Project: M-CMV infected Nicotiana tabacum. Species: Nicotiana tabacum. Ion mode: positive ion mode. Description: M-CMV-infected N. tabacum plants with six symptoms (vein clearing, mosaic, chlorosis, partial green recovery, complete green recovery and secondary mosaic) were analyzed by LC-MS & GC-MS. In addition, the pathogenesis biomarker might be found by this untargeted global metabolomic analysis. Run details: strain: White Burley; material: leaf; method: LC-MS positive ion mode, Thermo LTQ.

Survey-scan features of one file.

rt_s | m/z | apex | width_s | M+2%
93 | 284.1 | 4.2e5 | 1 | -
94 | 168.1 | 1.9e6 | 2 | -
94 | 180.0 | 1.0e5 | 3 | -
95 | 126.0 | 8.9e4 | 2 | -
98 | 91.0 | 8.4e4 | 10 | -
98 | 169.0 | 3.3e5 | 2 | -
98 | 474.4 | 9.4e4 | 2 | -
99 | 88.0 | 2.6e5 | 2 | -
100 | 221.1 | 1.3e5 | 2 | -
101 | 270.0 | 2.9e5 | 2 | 5
102 | 88.0 | 2.2e7 | 2 | -
102 | 160.9 | 1.6e5 | 3 | -
102 | 211.0 | 1.2e5 | 2 | -
103 | 322.3 | 1.3e5 | 2 | 8
104 | 358.1 | 1.4e5 | 1 | 7
105 | 789.6 | 2.6e5 | 2 | 14
106 | 282.1 | 1.6e5 | 3 | -
106 | 270.1 | 3.4e5 | 2 | 5
107 | 209.3 | 8.7e4 | 2 | -
107 | 237.0 | 1.7e5 | 3 | 10
108 | 403.7 | 1.1e5 | 2 | -
109 | 220.1 | 1.2e6 | 2 | 5
109 | 439.1 | 2.1e5 | 2 | 16
110 | 95.5 | 1.5e5 | 11 | -
110 | 374.3 | 1.0e5 | 2 | 6
111 | 627.6 | 2.9e5 | 2 | 8
112 | 364.0 | 9.5e4 | 3 | -
113 | 298.1 | 9.8e4 | 2 | 9
114 | 174.1 | 7.8e6 | 2 | 1
114 | 173.1 | 3.9e6 | 2 | -
114 | 172.1 | 2.5e6 | 2 | -
114 | 347.2 | 3.6e5 | 2 | 3
114 | 346.2 | 3.2e5 | 2 | -
114 | 345.2 | 2.9e5 | 2 | -
114 | 344.2 | 1.8e5 | 2 | -
114 | 195.9 | 1.2e5 | 13 | -
114 | 243.3 | 1.0e5 | 2 | -
114 | 171.1 | 7.9e5 | 2 | -
115 | 627.6 | 2.1e5 | 2 | -
115 | 166.1 | 9.9e6 | 2 | 1
